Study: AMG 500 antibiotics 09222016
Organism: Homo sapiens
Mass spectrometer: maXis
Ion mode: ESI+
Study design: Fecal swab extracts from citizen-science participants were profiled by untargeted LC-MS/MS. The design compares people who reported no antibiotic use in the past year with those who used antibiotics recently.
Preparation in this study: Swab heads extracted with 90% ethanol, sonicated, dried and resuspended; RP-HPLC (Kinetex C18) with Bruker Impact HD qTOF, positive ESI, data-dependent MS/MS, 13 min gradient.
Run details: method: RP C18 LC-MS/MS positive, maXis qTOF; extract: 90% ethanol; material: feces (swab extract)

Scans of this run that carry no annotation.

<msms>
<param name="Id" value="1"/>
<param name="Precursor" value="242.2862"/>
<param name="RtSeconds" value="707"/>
<m_z>242.2868 219.8808 156.1454 133.9771 113.1319 99.1158 83.0833</m_z>
<rel>999 56 154 72 140 84 77</rel>
</msms>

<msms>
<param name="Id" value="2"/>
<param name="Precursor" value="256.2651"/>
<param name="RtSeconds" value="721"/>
<m_z>256.2670 240.2726 237.1871 220.8855 171.7858 167.0912 124.1197 88.0764 81.0717 76.8932</m_z>
<rel>999 86 86 91 123 405 91 103 80 88</rel>
</msms>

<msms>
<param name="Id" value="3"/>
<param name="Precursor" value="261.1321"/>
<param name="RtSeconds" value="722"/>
<m_z>261.1336 258.1226 231.8971 217.0637</m_z>
<rel>999 114 73 83</rel>
</msms>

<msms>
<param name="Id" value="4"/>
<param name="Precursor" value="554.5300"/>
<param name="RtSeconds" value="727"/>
<m_z>554.5265 551.6267 472.3703 439.4414 207.1118 163.0607 156.1398 133.0899 99.0799 93.0728</m_z>
<rel>999 76 43 37 40 36 803 49 80 38</rel>
</msms>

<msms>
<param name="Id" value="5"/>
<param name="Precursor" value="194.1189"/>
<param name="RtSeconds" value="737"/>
<m_z>138.0658 135.0435 107.0497</m_z>
<rel>333 287 999</rel>
</msms>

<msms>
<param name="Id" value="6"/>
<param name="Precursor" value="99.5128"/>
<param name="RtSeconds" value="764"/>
<m_z>98.0063 97.0087 96.0094 92.9493 90.9433 88.0037 87.0052</m_z>
<rel>111 794 952 73 38 57 999</rel>
</msms>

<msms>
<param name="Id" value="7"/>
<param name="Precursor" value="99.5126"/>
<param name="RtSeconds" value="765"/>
<m_z>97.0098 96.0097 95.0101 88.0356 88.0012 87.0052 83.9970</m_z>
<rel>999 793 51 50 88 299 71</rel>
</msms>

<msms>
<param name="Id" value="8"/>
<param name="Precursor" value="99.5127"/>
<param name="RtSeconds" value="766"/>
<m_z>98.0068 97.0269 97.0088 96.0096 89.0015 88.0046 87.0041</m_z>
<rel>206 166 999 857 92 171 738</rel>
</msms>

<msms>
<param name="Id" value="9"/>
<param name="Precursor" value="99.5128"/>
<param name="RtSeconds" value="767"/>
<m_z>98.0060 97.0301 97.0112 96.0089 90.9488 88.0244 88.0044 87.0048</m_z>
<rel>106 121 761 999 260 121 410 787</rel>
</msms>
